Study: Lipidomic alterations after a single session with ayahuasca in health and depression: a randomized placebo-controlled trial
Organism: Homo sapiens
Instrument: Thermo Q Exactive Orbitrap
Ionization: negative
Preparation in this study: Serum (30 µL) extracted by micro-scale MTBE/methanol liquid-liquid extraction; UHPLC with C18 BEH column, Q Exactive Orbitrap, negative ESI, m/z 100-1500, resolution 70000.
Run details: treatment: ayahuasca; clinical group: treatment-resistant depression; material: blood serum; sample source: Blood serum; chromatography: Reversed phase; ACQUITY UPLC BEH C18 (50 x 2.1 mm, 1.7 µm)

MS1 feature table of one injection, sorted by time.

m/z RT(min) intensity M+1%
246.994 3.49 9.3e4 -
316.912 3.49 9.1e4 -
189.980 3.49 8.4e4 -
401.999 3.49 8.3e4 -
113.061 3.49 8.2e4 -
441.018 3.50 3.8e5 29
174.992 3.50 3.3e5 -
159.015 3.50 1.1e5 -
194.940 3.50 9.3e4 -
319.996 3.50 8.8e4 -
501.026 3.50 7.9e4 -
368.902 3.50 7.1e4 -
127.897 3.50 7.0e4 -
313.165 3.51 9.7e4 -
472.917 3.51 8.9e4 -
123.056 3.51 7.7e4 -
221.067 3.53 9.8e4 -
320.992 3.53 9.1e4 -
494.940 3.53 7.4e4 -
209.934 3.54 2.4e5 -
201.015 3.54 1.4e5 -
204.000 3.54 6.7e4 -
305.249 3.55 1.7e5 -
178.978 3.55 9.5e4 -
492.962 3.55 9.3e4 -
206.980 3.55 9.0e4 -
376.997 3.55 8.6e4 -
251.148 3.55 7.4e4 -
295.920 3.56 2.6e5 -
348.875 3.56 2.5e5 -
390.914 3.56 2.3e5 -
365.888 3.56 1.8e5 -
336.952 3.56 1.7e5 -
189.007 3.56 1.7e5 -
176.981 3.56 1.7e5 -
512.838 3.56 1.2e5 -
376.944 3.56 7.9e4 -
218.043 3.56 7.5e4 -
125.900 3.58 1.6e5 -
414.872 3.58 9.0e4 -
426.853 3.58 8.2e4 -
187.134 3.58 7.4e4 -
146.960 3.59 1.4e5 -
125.043 3.59 8.5e4 -
285.207 3.59 8.1e4 -
172.950 3.59 7.8e4 -
375.166 3.60 6.9e4 -
159.103 3.61 1.1e5 -
111.020 3.61 9.1e4 -
136.017 3.61 8.1e4 -
335.896 3.61 7.6e4 -
141.061 3.62 1.5e5 -
318.037 3.62 1.0e5 -
201.102 3.62 7.7e4 -
171.066 3.62 7.5e4 -
329.161 3.62 7.1e4 -
273.134 3.62 6.7e4 -
127.076 3.62 6.7e4 -
201.035 3.64 1.2e5 -
163.040 3.64 8.5e4 -
366.886 3.65 3.5e5 -
169.017 3.65 9.0e4 -
254.907 3.65 7.9e4 -
494.899 3.65 6.8e4 -
125.900 3.66 1.1e5 -
169.936 3.66 8.2e4 -
140.972 3.68 1.3e5 -
168.030 3.68 8.2e4 -
303.145 3.68 7.8e4 -
433.955 3.70 1.9e5 -
216.916 3.70 1.8e5 -
436.859 3.70 9.0e4 -
229.044 3.70 7.0e4 -
240.945 3.71 8.0e4 -
141.011 3.72 2.6e5 -
209.004 3.73 9.2e4 -
136.936 3.73 7.6e4 -
271.228 3.74 7.0e4 -
412.874 3.76 1.5e5 -
139.007 3.76 1.1e5 -
257.140 3.76 8.3e4 -
141.027 3.76 7.7e4 -
175.954 3.76 6.8e4 -
114.936 3.77 7.7e4 -
358.951 3.77 7.4e4 -
385.970 3.78 2.2e5 -
237.950 3.78 1.3e5 -
216.986 3.78 8.4e4 -
172.950 3.78 8.2e4 -
259.119 3.78 6.7e4 -
129.019 3.79 9.9e4 -
123.056 3.79 8.4e4 -
310.956 3.79 7.5e4 -
257.103 3.79 6.8e4 -
477.986 3.79 6.7e4 -
361.260 3.80 3.7e5 22
217.017 3.80 1.3e5 -
125.900 3.80 1.2e5 -
249.150 3.80 8.3e4 -
376.891 3.82 1.2e5 -
519.279 3.82 9.8e4 -
230.935 3.82 9.7e4 -
221.800 3.83 9.3e4 -
147.013 3.83 8.3e4 -
212.835 3.83 7.7e4 -
213.114 3.83 7.2e4 -
211.931 3.84 1.3e5 -
332.884 3.84 8.2e4 -
329.161 3.84 7.6e4 -
140.972 3.87 1.4e5 -
161.046 3.87 9.7e4 -
314.873 3.87 8.6e4 -
146.919 3.87 7.4e4 -
373.897 3.88 3.6e5 -
141.011 3.88 2.6e5 -
236.953 3.88 1.6e5 -
146.960 3.88 1.5e5 -
223.798 3.88 1.2e5 -
213.077 3.88 7.0e4 -
357.192 3.88 6.8e4 -
334.897 3.89 3.2e5 -
290.906 3.89 1.2e5 -
299.150 3.89 1.0e5 -
415.233 3.89 6.8e4 -
167.071 3.89 6.8e4 -
217.108 3.89 6.8e4 -
406.288 3.89 6.7e4 -
413.222 3.90 2.3e5 -
190.895 3.90 2.3e5 -
293.946 3.90 1.0e5 -
183.005 3.90 8.4e4 -
188.972 3.90 8.4e4 -
259.155 3.90 7.7e4 -
393.904 3.91 2.4e5 -
149.061 3.91 6.9e4 -
255.124 3.93 8.3e4 -
217.022 3.93 7.3e4 -
146.918 3.93 6.9e4 -
253.144 3.93 6.9e4 -
270.899 3.94 1.6e5 -
452.874 3.94 7.1e4 -
406.936 3.95 1.2e5 -
279.039 3.95 7.7e4 -
283.192 3.95 7.1e4 -
229.144 3.97 7.7e4 -
345.155 3.99 8.5e4 -
122.033 3.99 8.4e4 -
315.916 3.99 7.7e4 -
159.015 3.99 7.3e4 -
289.909 4.00 2.2e5 -
406.288 4.00 7.6e4 -
550.840 4.01 7.9e4 -
142.910 4.02 9.9e4 -
175.097 4.02 9.1e4 -
457.998 4.02 7.8e4 -
426.853 4.02 7.0e4 -
298.247 4.02 7.0e4 -
470.285 4.03 1.3e5 -
216.915 4.03 9.9e4 -
468.837 4.03 8.2e4 -
396.876 4.03 7.7e4 -
316.925 4.05 9.9e4 -
172.966 4.05 7.8e4 -
357.192 4.05 7.7e4 -
221.067 4.05 7.2e4 -
188.898 4.06 2.9e5 -
494.828 4.06 9.3e4 -
320.996 4.06 6.9e4 -
300.912 4.06 6.8e4 -
127.076 4.07 7.2e4 -
358.951 4.08 1.0e5 -
254.907 4.08 8.4e4 -
452.873 4.08 7.7e4 -
169.017 4.08 7.0e4 -
337.205 4.08 6.8e4 -
431.229 4.10 7.3e4 -
415.234 4.10 6.8e4 -
167.071 4.10 6.7e4 -
131.035 4.10 6.7e4 -
172.950 4.11 8.2e4 -
436.858 4.11 7.3e4 -
141.011 4.12 2.7e5 -
146.960 4.12 1.5e5 -
294.942 4.12 7.7e4 -
258.916 4.12 7.2e4 -
187.134 4.13 8.1e4 -
314.873 4.13 8.1e4 -
818.584 4.13 7.1e4 -
183.005 4.14 8.5e4 -
283.155 4.14 7.7e4 -
318.036 4.14 7.2e4 -
307.993 4.16 2.8e5 -
221.800 4.16 7.3e4 -
357.975 4.17 8.6e4 -
194.940 4.17 8.1e4 -
378.985 4.17 8.0e4 -
246.994 4.18 9.3e4 -
165.019 4.18 8.0e4 -
171.020 4.19 9.5e4 -
230.028 4.19 7.6e4 -
